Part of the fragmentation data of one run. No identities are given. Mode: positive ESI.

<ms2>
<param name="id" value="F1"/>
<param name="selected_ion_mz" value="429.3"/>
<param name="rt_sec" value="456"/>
<mz>66.9 91.0 123.0 159.0 191.1 226.9 263.2 288.4 295.2 315.1 319.1 325.1 332.9 353.1 386.3 391.2 391.3 429.3</mz>
<relInt>28 34 32 22 46 35 27 35 26 32 31 31 23 32 36 32 31 100</relInt>
</ms2>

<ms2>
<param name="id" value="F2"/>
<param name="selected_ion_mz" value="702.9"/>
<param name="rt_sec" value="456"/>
<mz>130.0 159.0 193.1 227.0 292.9 335.7 366.9 373.2 391.2 429.9 511.3 513.5 601.4 604.5 626.8 670.7 699.9 700.9</mz>
<relInt>13 14 13 100 15 14 14 16 13 13 19 14 13 13 16 16 14 14</relInt>
</ms2>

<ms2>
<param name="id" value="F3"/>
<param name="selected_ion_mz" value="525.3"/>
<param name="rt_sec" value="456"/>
<mz>137.1 138.1 184.1 184.9 241.1 252.9 306.9 311.1 315.2 322.9 340.2 357.1 429.3 494.8 515.5 523.3 525.3 525.5</mz>
<relInt>37 24 30 25 25 25 24 23 27 21 29 29 26 21 23 27 100 24</relInt>
</ms2>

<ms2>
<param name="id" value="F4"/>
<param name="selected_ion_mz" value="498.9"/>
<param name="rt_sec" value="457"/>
<mz>58.0 131.8 153.0 159.0 159.0 172.1 191.1 193.1 227.0 340.9 344.9 366.9 399.2 420.8 444.2 491.3 496.8 497.4</mz>
<relInt>45 46 43 66 100 48 54 52 41 41 41 55 45 52 38 32 37 49</relInt>
</ms2>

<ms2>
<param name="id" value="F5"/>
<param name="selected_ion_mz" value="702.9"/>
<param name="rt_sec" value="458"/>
<mz>159.0 189.1 208.0 226.9 228.0 240.9 253.1 301.2 343.2 362.9 403.3 420.9 431.2 462.9 515.3 664.9 699.5 700.0</mz>
<relInt>58 46 34 100 50 39 34 36 32 35 35 35 38 33 38 35 42 38</relInt>
</ms2>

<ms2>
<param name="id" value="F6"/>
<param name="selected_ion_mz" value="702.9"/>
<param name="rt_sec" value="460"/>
<mz>71.0 76.6 77.3 159.0 224.9 226.9 227.9 277.1 335.2 362.9 377.2 389.2 427.2 463.3 676.8 682.8 700.4 700.5</mz>
<relInt>25 33 28 65 25 100 23 28 26 28 23 28 24 22 29 36 28 26</relInt>
</ms2>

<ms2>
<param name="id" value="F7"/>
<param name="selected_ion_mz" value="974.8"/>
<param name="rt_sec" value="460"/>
<mz>108.5 131.6 146.9 183.1 226.9 298.9 305.2 320.9 362.9 430.9 468.9 499.0 600.8 634.9 730.8 758.2 767.7 820.1</mz>
<relInt>36 67 43 36 100 37 33 33 63 58 40 40 39 35 39 39 33 43</relInt>
</ms2>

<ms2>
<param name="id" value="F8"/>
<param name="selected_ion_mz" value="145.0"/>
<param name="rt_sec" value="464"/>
<mz>104.0 122.0 124.0 134.0</mz>
<relInt>100 42 46 48</relInt>
</ms2>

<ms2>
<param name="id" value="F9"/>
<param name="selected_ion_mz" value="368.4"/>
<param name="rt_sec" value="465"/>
<mz>127.1 135.1 165.1 193.1 198.1 221.8 225.1 249.0 281.0 324.3 337.8 368.4 368.5</mz>
<relInt>19 33 16 22 17 20 11 19 5 12 13 100 8</relInt>
</ms2>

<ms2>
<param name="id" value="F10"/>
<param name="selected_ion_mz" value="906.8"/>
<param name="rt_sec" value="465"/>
<mz>159.0 159.0 185.1 227.0 355.2 362.9 362.9 403.3 430.9 488.8 533.8 593.7 604.8 636.3 664.9 695.9 698.4 737.7</mz>
<relInt>70 32 32 100 30 30 41 29 26 32 38 25 28 28 31 26 33 26</relInt>
</ms2>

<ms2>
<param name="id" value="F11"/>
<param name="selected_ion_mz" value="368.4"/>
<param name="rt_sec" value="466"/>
<mz>59.7 71.0 129.5 135.1 135.3 137.1 170.6 193.1 207.1 220.8 229.3 233.1 250.1 255.3 258.7 329.2 368.4</mz>
<relInt>22 29 2 17 37 25 17 16 18 19 23 20 8 7 12 20 100</relInt>
</ms2>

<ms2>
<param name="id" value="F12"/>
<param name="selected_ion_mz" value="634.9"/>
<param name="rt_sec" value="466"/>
<mz>77.7 109.8 141.0 159.0 170.2 226.7 227.0 236.1 243.1 249.2 300.9 371.3 424.1 479.3 574.4 595.9 598.9 633.3</mz>
<relInt>19 22 22 100 18 19 98 24 20 22 27 22 18 25 22 20 20 25</relInt>
</ms2>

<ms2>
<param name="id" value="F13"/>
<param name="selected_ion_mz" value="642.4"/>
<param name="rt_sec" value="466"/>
<mz>283.1 300.9 307.2 326.2 351.2 402.9 405.2 420.9 439.1 480.8 503.4 529.5 571.6 576.4 606.4 640.8 642.4 642.5</mz>
<relInt>82 88 80 79 100 80 84 70 100 79 70 75 77 70 73 84 98 82</relInt>
</ms2>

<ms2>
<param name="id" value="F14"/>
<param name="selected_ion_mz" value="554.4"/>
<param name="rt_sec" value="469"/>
<mz>94.1 141.0 144.9 149.1 150.1 155.9 312.2 314.2 331.3 344.9 372.2 471.3 518.8 540.4 551.3 551.4 551.6 554.4</mz>
<relInt>34 27 32 26 32 36 26 32 30 30 24 38 29 37 28 24 29 100</relInt>
</ms2>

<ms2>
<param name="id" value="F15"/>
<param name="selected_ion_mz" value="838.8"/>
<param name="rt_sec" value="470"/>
<mz>76.9 87.0 159.0 160.0 162.1 175.1 226.9 247.3 291.2 294.9 305.3 346.4 430.9 498.9 598.4 662.5 686.4 725.5</mz>
<relInt>19 19 27 19 18 17 100 22 18 22 20 19 28 19 18 18 23 19</relInt>
</ms2>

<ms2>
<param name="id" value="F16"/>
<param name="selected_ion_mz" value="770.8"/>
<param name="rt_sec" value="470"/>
<mz>60.6 159.1 171.3 227.0 249.1 271.2 363.0 365.2 374.6 379.4 431.6 535.4 565.1 626.8 711.6 752.2 756.4 767.7</mz>
<relInt>24 23 25 100 23 26 23 29 30 25 25 23 28 23 23 23 24 34</relInt>
</ms2>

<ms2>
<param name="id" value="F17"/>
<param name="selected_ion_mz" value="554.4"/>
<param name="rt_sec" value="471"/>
<mz>104.3 125.1 167.0 218.1 227.0 240.1 263.1 273.2 311.2 407.9 417.2 529.3 534.5 551.6 551.8 554.4 554.5 554.6</mz>
<relInt>16 13 14 15 16 14 13 15 14 20 14 16 15 15 18 100 16 21</relInt>
</ms2>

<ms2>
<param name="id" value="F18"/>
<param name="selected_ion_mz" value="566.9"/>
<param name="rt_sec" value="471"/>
<mz>74.0 91.0 92.1 137.1 159.0 159.0 184.9 217.2 223.1 226.9 227.0 228.0 295.1 453.2 525.4 546.3 563.4 564.3</mz>
<relInt>46 56 54 64 100 52 44 41 51 52 68 51 58 46 42 42 48 45</relInt>
</ms2>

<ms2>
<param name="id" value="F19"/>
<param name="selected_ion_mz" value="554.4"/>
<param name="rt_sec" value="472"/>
<mz>53.8 137.1 145.8 159.0 203.2 253.2 298.9 331.3 338.0 373.2 430.9 433.7 489.9 504.8 552.4 554.1 554.2 554.4</mz>
<relInt>11 13 11 15 14 12 15 16 14 13 11 12 13 16 12 12 17 100</relInt>
</ms2>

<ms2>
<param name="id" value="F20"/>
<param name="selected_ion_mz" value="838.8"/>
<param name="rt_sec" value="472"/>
<mz>159.0 162.9 171.3 179.1 213.7 227.0 227.0 228.9 294.9 294.9 362.9 363.9 430.9 485.4 575.2 713.4 828.1 836.3</mz>
<relInt>34 19 25 20 25 100 21 17 19 37 31 20 22 19 18 26 21 20</relInt>
</ms2>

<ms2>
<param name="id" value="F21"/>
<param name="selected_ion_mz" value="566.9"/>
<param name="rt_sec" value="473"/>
<mz>91.0 144.7 159.0 227.0 277.0 279.1 279.2 315.1 322.9 330.9 405.3 494.3 505.4 506.5 532.4 532.9 563.4 564.8</mz>
<relInt>21 21 39 100 21 16 16 17 18 26 22 25 17 20 21 23 19 31</relInt>
</ms2>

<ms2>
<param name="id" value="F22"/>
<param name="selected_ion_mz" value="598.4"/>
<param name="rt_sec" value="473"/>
<mz>139.1 155.8 159.0 235.1 259.1 262.9 284.8 294.9 346.8 487.3 531.4 556.3 564.3 595.4 595.5 595.7 598.4 598.5</mz>
<relInt>25 33 18 19 21 20 23 18 24 18 19 20 21 29 20 19 100 19</relInt>
</ms2>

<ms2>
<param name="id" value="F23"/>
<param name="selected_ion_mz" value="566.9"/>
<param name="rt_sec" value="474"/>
<mz>112.1 159.0 163.1 204.2 227.0 230.9 239.1 291.3 322.9 333.2 362.9 366.9 385.3 390.8 402.9 551.3 563.4 564.4</mz>
<relInt>22 100 20 21 98 28 23 30 24 33 25 32 25 22 21 26 23 19</relInt>
</ms2>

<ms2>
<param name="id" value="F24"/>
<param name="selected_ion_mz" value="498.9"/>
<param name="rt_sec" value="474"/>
<mz>91.0 144.9 147.0 159.0 184.9 184.9 195.1 227.0 228.0 242.9 318.2 322.9 340.9 413.2 431.3 443.4 496.5 497.3</mz>
<relInt>100 36 40 69 40 43 31 54 36 31 27 29 35 32 35 32 43 36</relInt>
</ms2>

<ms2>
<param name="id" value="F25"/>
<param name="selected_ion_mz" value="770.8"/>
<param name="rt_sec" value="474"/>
<mz>159.0 227.0 227.0 228.0 228.9 251.1 271.0 358.3 362.9 363.9 430.9 451.2 526.3 544.8 592.8 599.4 643.2 768.8</mz>
<relInt>33 100 18 19 19 18 22 23 21 22 17 21 18 21 17 17 18 18</relInt>
</ms2>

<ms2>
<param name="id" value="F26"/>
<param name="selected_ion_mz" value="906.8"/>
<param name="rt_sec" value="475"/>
<mz>49.3 164.9 209.2 227.0 263.7 359.2 362.9 363.1 383.9 430.9 469.8 497.2 498.9 552.8 566.9 636.8 693.0 737.1</mz>
<relInt>22 25 28 100 22 21 39 22 22 38 26 25 32 21 23 22 33 26</relInt>
</ms2>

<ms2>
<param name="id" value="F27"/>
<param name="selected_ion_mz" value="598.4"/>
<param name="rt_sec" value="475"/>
<mz>59.5 132.0 148.3 159.0 227.0 336.2 360.9 360.9 446.7 463.2 495.7 532.2 595.2 595.5 596.4 598.3 598.4 598.4</mz>
<relInt>15 17 15 22 23 15 19 17 18 14 22 16 15 15 16 20 14 100</relInt>
</ms2>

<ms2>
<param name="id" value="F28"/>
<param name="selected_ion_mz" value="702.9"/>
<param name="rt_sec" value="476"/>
<mz>159.0 227.0 228.0 228.9 252.9 295.0 401.3 434.8 447.3 471.2 520.2 587.5 641.6 651.7 654.2 699.7 700.0 702.6</mz>
<relInt>42 100 28 18 17 16 17 16 16 16 16 17 20 17 17 17 16 23</relInt>
</ms2>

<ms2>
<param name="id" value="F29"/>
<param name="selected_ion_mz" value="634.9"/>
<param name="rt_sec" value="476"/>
<mz>49.7 109.7 159.0 184.9 188.8 204.5 208.3 211.1 227.0 229.0 292.2 298.9 346.2 372.9 393.1 598.9 611.4 634.8</mz>
<relInt>22 26 52 22 23 28 23 24 100 26 27 24 30 23 24 24 26 23</relInt>
</ms2>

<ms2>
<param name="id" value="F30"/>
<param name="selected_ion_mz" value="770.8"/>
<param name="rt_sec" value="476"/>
<mz>133.0 147.1 159.0 226.9 250.9 254.2 282.5 322.2 341.1 362.9 365.7 461.3 471.8 517.5 546.4 631.1 690.9 714.8</mz>
<relInt>14 11 20 100 11 12 13 11 11 21 11 11 12 11 12 11 11 11</relInt>
</ms2>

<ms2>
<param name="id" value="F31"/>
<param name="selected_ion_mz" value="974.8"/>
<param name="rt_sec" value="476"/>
<mz>147.1 159.0 161.0 227.0 305.1 311.3 321.2 362.9 363.9 429.7 430.9 498.9 621.7 726.7 727.7 754.1 802.6 913.6</mz>
<relInt>20 33 24 100 22 22 21 35 24 37 26 27 26 22 21 27 26 23</relInt>
</ms2>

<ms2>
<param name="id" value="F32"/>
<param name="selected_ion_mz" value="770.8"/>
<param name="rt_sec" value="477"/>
<mz>53.4 130.5 132.9 159.0 191.9 227.0 277.2 277.8 295.1 373.2 430.9 522.7 543.8 673.6 690.4 712.5 738.2 770.7</mz>
<relInt>21 24 23 72 22 100 22 27 26 28 21 27 24 21 25 23 28 28</relInt>
</ms2>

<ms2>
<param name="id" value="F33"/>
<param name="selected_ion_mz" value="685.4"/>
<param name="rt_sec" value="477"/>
<mz>141.0 143.1 145.1 198.2 207.1 227.0 236.9 249.1 408.8 437.2 586.0 615.3 626.4 649.4 670.2 682.5 685.4 685.6</mz>
<relInt>18 18 26 17 18 52 20 26 28 17 19 19 22 24 24 18 100 18</relInt>
</ms2>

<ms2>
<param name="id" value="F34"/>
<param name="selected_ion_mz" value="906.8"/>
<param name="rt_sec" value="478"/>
<mz>145.1 159.0 216.9 227.0 227.0 228.0 263.2 273.1 357.1 362.9 430.9 431.9 503.1 517.4 588.8 602.4 619.5 649.5</mz>
<relInt>27 22 21 100 31 22 25 21 25 49 59 20 32 22 20 31 23 23</relInt>
</ms2>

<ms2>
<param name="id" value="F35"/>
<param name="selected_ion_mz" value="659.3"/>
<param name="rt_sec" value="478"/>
<mz>161.1 168.0 197.1 226.9 271.2 362.8 391.0 391.2 478.5 481.2 495.3 593.4 655.4 656.4 656.4 657.6 659.3 659.5</mz>
<relInt>8 9 8 9 7 8 9 12 8 9 7 8 8 8 8 8 100 11</relInt>
</ms2>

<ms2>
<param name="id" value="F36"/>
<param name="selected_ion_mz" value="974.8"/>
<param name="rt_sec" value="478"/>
<mz>132.1 159.0 159.0 207.1 227.0 228.0 294.9 296.8 335.1 337.2 362.9 422.6 430.9 467.2 498.9 659.3 761.4 805.9</mz>
<relInt>35 64 40 34 100 35 38 36 52 36 79 36 77 38 34 36 37 48</relInt>
</ms2>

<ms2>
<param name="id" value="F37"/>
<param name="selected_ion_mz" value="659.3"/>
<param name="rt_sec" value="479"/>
<mz>158.1 159.0 162.9 210.5 252.9 297.1 322.9 346.8 366.9 392.2 394.1 408.2 495.3 581.2 620.2 625.3 659.3 659.5</mz>
<relInt>4 4 4 4 5 4 4 4 4 5 4 4 4 4 4 4 100 6</relInt>
</ms2>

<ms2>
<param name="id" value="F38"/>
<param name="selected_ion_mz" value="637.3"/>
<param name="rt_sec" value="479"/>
<mz>147.1 159.0 163.0 175.0 189.2 261.0 337.0 338.0 339.0 393.1 394.1 430.8 469.1 525.2 526.2 581.2 582.2 583.3</mz>
<relInt>24 25 13 16 15 20 100 13 16 75 21 13 19 32 21 70 41 14</relInt>
</ms2>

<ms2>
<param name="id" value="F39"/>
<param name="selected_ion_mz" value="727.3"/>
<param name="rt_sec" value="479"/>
<mz>159.0 174.1 337.9 355.2 390.8 391.2 391.2 404.8 408.5 421.3 459.2 517.0 644.5 659.3 660.3 685.4 686.4 725.5</mz>
<relInt>9 9 9 10 9 8 10 9 9 9 9 9 9 100 22 19 23 11</relInt>
</ms2>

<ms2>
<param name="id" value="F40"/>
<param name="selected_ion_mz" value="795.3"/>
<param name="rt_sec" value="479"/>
<mz>128.2 235.0 372.1 388.9 389.3 477.3 607.4 639.6 659.3 659.4 660.3 661.3 677.3 728.3 758.7 793.5 795.0 795.0</mz>
<relInt>19 19 19 17 18 17 18 20 100 18 50 32 22 38 19 27 28 22</relInt>
</ms2>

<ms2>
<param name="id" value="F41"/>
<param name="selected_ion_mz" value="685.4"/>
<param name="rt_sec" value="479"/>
<mz>116.0 120.1 121.0 123.1 257.0 337.0 371.2 409.3 420.8 436.8 452.8 506.9 577.4 650.4 683.4 685.4 685.5 685.6</mz>
<relInt>23 22 20 20 20 19 20 19 19 20 18 20 25 19 22 100 20 25</relInt>
</ms2>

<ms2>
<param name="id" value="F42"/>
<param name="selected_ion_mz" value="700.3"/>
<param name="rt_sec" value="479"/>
<mz>159.0 159.0 227.0 245.7 285.3 298.9 327.9 363.0 380.3 393.1 430.9 531.8 658.6 659.3 660.3 661.3 662.3 700.5</mz>
<relInt>8 4 17 3 3 4 4 5 4 4 5 4 3 100 54 12 3 4</relInt>
</ms2>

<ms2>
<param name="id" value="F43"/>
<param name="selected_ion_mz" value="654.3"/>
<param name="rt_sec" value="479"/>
<mz>166.1 212.1 243.9 263.1 271.0 277.2 295.1 298.3 337.0 338.0 339.0 352.8 393.1 525.2 581.2 582.2 582.3 637.3</mz>
<relInt>26 28 27 25 27 27 27 28 51 29 29 31 32 27 100 27 29 48</relInt>
</ms2>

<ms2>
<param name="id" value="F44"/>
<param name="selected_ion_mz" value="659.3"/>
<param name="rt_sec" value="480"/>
<mz>113.3 152.2 184.9 210.1 252.9 253.1 383.2 389.9 391.2 392.2 427.1 438.3 439.2 542.3 589.8 634.4 641.5 659.3</mz>
<relInt>18 16 16 17 20 17 27 21 20 18 17 19 22 21 19 19 25 100</relInt>
</ms2>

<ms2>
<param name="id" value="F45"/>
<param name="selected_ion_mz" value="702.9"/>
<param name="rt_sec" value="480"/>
<mz>159.0 219.1 225.0 227.0 361.3 379.2 430.9 448.3 451.9 545.6 614.5 659.3 660.3 661.3 670.4 677.3 699.4 699.7</mz>
<relInt>48 12 11 51 11 11 11 13 12 10 16 100 32 10 11 11 11 21</relInt>
</ms2>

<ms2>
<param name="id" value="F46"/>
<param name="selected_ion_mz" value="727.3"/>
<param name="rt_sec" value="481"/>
<mz>46.4 70.4 115.9 179.1 184.9 325.2 429.3 430.9 471.8 482.3 500.3 659.3 660.3 666.5 685.4 686.4 724.8 727.6</mz>
<relInt>21 24 23 28 23 21 20 21 20 20 21 60 36 20 100 28 26 33</relInt>
</ms2>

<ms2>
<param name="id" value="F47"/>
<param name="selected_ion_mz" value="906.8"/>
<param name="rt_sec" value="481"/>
<mz>117.7 121.2 159.0 203.0 227.0 229.7 267.1 294.9 325.2 362.9 373.1 430.9 451.2 573.6 589.3 592.8 655.9 906.4</mz>
<relInt>18 33 16 27 100 16 16 16 28 61 25 31 20 24 25 17 17 18</relInt>
</ms2>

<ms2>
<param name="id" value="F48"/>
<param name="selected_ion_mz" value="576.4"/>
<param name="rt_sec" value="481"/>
<mz>102.3 106.6 118.0 189.2 222.9 238.9 239.0 244.8 252.1 290.9 327.3 349.1 371.2 371.2 445.0 507.3 573.5 576.4</mz>
<relInt>29 28 38 30 28 28 32 29 27 26 26 28 48 29 34 34 30 100</relInt>
</ms2>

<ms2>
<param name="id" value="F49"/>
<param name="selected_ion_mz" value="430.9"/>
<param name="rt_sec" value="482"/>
<mz>83.7 100.0 159.0 159.2 187.2 214.0 227.0 231.0 283.3 302.2 305.9 309.3 311.3 354.3 365.1 366.2 413.3 431.3</mz>
<relInt>33 49 100 20 44 38 47 18 29 14 31 45 61 42 44 26 39 44</relInt>
</ms2>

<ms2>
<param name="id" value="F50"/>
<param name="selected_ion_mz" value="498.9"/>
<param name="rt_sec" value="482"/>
<mz>53.7 125.0 127.1 149.0 152.0 159.0 183.7 204.2 204.9 226.9 230.9 263.1 277.1 353.0 496.3 496.8 497.3 498.8</mz>
<relInt>13 12 15 13 10 100 19 17 11 24 12 16 16 12 15 15 14 15</relInt>
</ms2>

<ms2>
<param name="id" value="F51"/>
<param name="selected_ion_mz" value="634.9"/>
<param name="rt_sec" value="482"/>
<mz>64.5 83.5 109.1 159.0 175.0 175.0 226.9 226.9 227.9 270.9 293.2 349.3 424.1 450.1 487.8 505.3 525.2 605.4</mz>
<relInt>25 26 24 100 25 20 20 96 21 21 25 20 25 22 20 22 26 29</relInt>
</ms2>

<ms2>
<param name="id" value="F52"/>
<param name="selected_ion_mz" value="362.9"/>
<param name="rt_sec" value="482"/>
<mz>75.2 96.5 159.0 164.1 226.9 238.0 293.1 301.9 319.9 361.2 361.2 361.3</mz>
<relInt>40 38 100 48 83 47 22 35 38 43 40 28</relInt>
</ms2>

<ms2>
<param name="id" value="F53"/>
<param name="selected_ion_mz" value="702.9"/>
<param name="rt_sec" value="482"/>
<mz>159.0 165.6 224.4 225.5 226.9 227.0 228.0 293.2 294.9 334.2 356.2 362.9 363.2 403.2 421.9 504.9 636.4 667.4</mz>
<relInt>34 17 16 15 15 100 14 15 20 16 14 15 14 18 15 15 16 15</relInt>
</ms2>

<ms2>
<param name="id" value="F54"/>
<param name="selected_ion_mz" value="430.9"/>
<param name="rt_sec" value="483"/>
<mz>75.7 91.0 107.6 159.0 184.9 196.0 211.1 227.0 227.9 333.2 354.5 372.1 375.2 385.3 403.2 429.3 431.2 431.3</mz>
<relInt>18 31 19 100 14 8 25 31 24 30 25 18 8 7 22 29 24 27</relInt>
</ms2>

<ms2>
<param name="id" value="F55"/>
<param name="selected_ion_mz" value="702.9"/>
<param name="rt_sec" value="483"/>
<mz>69.9 124.7 142.1 159.0 173.0 213.0 224.8 226.9 227.0 230.9 261.1 463.2 547.4 562.4 573.5 642.5 673.5 701.0</mz>
<relInt>12 16 13 34 10 12 13 11 100 14 11 10 10 11 11 11 12 13</relInt>
</ms2>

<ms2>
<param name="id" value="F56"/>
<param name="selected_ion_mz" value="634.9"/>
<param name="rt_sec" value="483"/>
<mz>135.0 145.1 159.0 164.9 181.6 201.0 205.2 227.0 227.0 251.1 303.1 311.3 459.3 580.4 599.4 604.4 634.5 635.1</mz>
<relInt>24 21 100 26 21 23 26 81 22 22 27 21 23 27 25 26 21 23</relInt>
</ms2>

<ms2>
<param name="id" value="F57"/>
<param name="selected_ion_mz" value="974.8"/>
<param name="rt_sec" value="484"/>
<mz>63.2 96.3 133.3 159.0 227.0 353.2 371.2 430.9 431.9 479.5 498.9 571.5 573.4 614.5 633.1 641.6 701.5 961.8</mz>
<relInt>21 26 24 38 100 25 20 52 23 27 25 22 24 22 20 27 21 25</relInt>
</ms2>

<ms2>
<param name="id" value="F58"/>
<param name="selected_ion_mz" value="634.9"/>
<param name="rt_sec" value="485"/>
<mz>74.1 91.0 98.3 143.8 159.0 173.2 221.1 227.0 228.0 236.1 300.9 346.0 349.3 420.8 458.8 590.3 632.8 634.9</mz>
<relInt>13 18 15 15 30 18 15 100 28 15 13 15 13 14 14 19 14 14</relInt>
</ms2>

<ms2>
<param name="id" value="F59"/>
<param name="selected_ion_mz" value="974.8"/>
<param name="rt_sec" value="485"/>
<mz>126.1 146.0 158.9 159.0 199.0 201.1 227.0 228.0 229.0 298.9 325.1 362.0 362.9 364.9 430.9 588.1 663.4 720.8</mz>
<relInt>30 35 29 60 27 31 100 27 29 26 32 38 90 27 63 25 31 37</relInt>
</ms2>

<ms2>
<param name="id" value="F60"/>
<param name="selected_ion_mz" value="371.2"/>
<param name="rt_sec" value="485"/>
<mz>135.1 137.1 229.0 234.2 237.0 368.4 369.3 369.4 369.5 371.2 371.3</mz>
<relInt>47 53 59 46 41 100 31 36 30 27 42</relInt>
</ms2>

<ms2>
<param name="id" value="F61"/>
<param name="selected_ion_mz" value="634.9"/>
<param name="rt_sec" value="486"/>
<mz>98.7 141.1 159.0 177.1 227.0 230.9 259.1 271.0 279.2 298.9 300.3 362.9 363.0 428.2 614.4 614.8 631.6 635.1</mz>
<relInt>33 44 91 39 100 34 49 34 33 35 33 59 36 38 36 38 34 41</relInt>
</ms2>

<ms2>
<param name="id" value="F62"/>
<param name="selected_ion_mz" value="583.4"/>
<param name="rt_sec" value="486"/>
<mz>117.1 189.1 222.9 227.0 263.1 310.8 312.9 352.8 461.3 525.5 530.4 530.5 560.7 576.9 577.2 583.0 583.4 583.7</mz>
<relInt>19 23 18 22 20 19 21 17 18 19 18 20 20 24 23 21 100 29</relInt>
</ms2>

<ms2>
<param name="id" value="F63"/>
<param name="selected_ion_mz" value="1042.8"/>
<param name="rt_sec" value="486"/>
<mz>157.0 159.0 227.0 227.9 362.9 385.2 430.9 434.9 502.9 526.8 566.9 571.5 574.8 771.7 805.7 1006.0 1010.9 1029.4</mz>
<relInt>18 20 100 27 49 22 55 22 19 25 19 17 18 17 22 18 18 17</relInt>
</ms2>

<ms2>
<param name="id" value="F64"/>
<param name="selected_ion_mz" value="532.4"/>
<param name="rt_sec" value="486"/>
<mz>57.2 64.1 124.1 159.0 191.1 213.0 227.0 293.1 327.2 329.2 360.9 362.9 367.1 435.8 453.4 495.2 529.4 532.4</mz>
<relInt>57 42 47 52 48 49 54 37 47 58 42 50 40 41 48 39 60 100</relInt>
</ms2>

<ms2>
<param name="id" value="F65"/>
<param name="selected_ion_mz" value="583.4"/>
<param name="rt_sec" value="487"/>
<mz>108.0 159.0 172.9 226.9 262.9 267.1 312.9 361.2 366.9 370.9 373.1 385.9 405.9 487.4 516.8 581.3 581.4 583.4</mz>
<relInt>27 72 26 25 25 28 28 24 30 24 24 28 23 27 24 24 24 100</relInt>
</ms2>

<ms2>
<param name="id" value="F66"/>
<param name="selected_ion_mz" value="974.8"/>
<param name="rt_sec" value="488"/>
<mz>114.2 144.5 159.0 163.1 181.5 199.1 199.5 210.5 217.1 226.9 227.9 316.9 323.1 430.9 431.9 498.9 652.7 974.4</mz>
<relInt>15 21 15 24 15 17 19 19 18 100 14 15 17 52 15 18 15 15</relInt>
</ms2>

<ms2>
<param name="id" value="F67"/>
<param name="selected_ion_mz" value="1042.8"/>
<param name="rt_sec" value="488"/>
<mz>91.0 103.0 159.0 227.0 250.0 267.1 315.9 363.9 397.2 430.9 435.4 498.9 505.1 546.3 663.2 740.5 803.8 1040.6</mz>
<relInt>21 26 33 100 20 22 24 24 25 37 20 25 21 26 28 26 33 22</relInt>
</ms2>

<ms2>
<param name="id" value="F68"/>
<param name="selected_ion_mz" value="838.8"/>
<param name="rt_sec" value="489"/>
<mz>51.4 70.2 89.9 159.0 226.9 227.0 240.9 280.1 295.0 362.9 362.9 371.2 403.3 430.9 479.0 638.8 650.8 838.5</mz>
<relInt>9 11 11 37 9 100 11 9 9 23 11 11 9 12 9 9 11 10</relInt>
</ms2>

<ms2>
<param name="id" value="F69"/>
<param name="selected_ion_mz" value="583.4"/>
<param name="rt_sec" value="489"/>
<mz>55.6 107.6 135.1 159.0 222.9 291.1 301.8 332.9 370.9 435.8 487.3 557.7 580.7 581.8 583.2 583.3 583.4 583.7</mz>
<relInt>16 12 14 28 13 15 12 17 13 13 15 14 16 17 15 12 100 14</relInt>
</ms2>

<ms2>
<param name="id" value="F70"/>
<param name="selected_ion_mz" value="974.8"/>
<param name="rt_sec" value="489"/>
<mz>77.7 103.8 104.5 122.4 134.0 159.0 207.3 227.0 298.9 307.1 307.2 362.9 362.9 430.9 455.4 498.9 549.5 706.3</mz>
<relInt>18 17 17 19 18 28 21 100 17 19 17 33 25 61 18 23 17 18</relInt>
</ms2>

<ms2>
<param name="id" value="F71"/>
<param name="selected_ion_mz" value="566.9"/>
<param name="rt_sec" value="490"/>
<mz>53.1 74.6 91.0 100.0 159.0 162.9 168.9 223.1 227.0 231.0 292.1 296.9 444.8 472.8 507.2 563.4 564.4 566.6</mz>
<relInt>10 10 10 10 100 18 11 10 29 12 10 11 10 11 10 10 10 11</relInt>
</ms2>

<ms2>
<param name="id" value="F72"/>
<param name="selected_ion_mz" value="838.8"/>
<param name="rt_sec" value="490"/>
<mz>87.9 137.0 143.9 159.0 166.6 221.1 227.0 233.1 263.1 279.0 294.9 337.2 362.9 430.9 455.3 498.9 558.5 775.6</mz>
<relInt>21 17 23 34 17 17 100 18 18 22 33 17 31 27 24 20 20 22</relInt>
</ms2>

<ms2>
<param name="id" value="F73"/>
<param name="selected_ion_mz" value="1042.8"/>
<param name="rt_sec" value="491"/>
<mz>87.6 135.0 220.9 226.9 362.9 363.0 363.9 404.1 430.9 481.2 498.9 539.3 553.7 566.9 568.9 685.4 718.3 1040.9</mz>
<relInt>20 32 19 100 24 17 15 17 21 15 19 18 17 25 18 18 17 23</relInt>
</ms2>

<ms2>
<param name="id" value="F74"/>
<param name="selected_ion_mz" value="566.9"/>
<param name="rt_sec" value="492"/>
<mz>59.2 91.0 101.8 111.1 141.0 159.0 162.9 175.0 184.9 227.0 277.2 297.1 317.2 328.8 362.9 375.3 501.4 524.3</mz>
<relInt>22 42 20 23 21 100 24 23 22 96 24 22 25 21 22 23 20 21</relInt>
</ms2>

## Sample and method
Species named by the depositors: Actinomyces
MS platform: maXis
Data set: ICBG Stuffs Upload
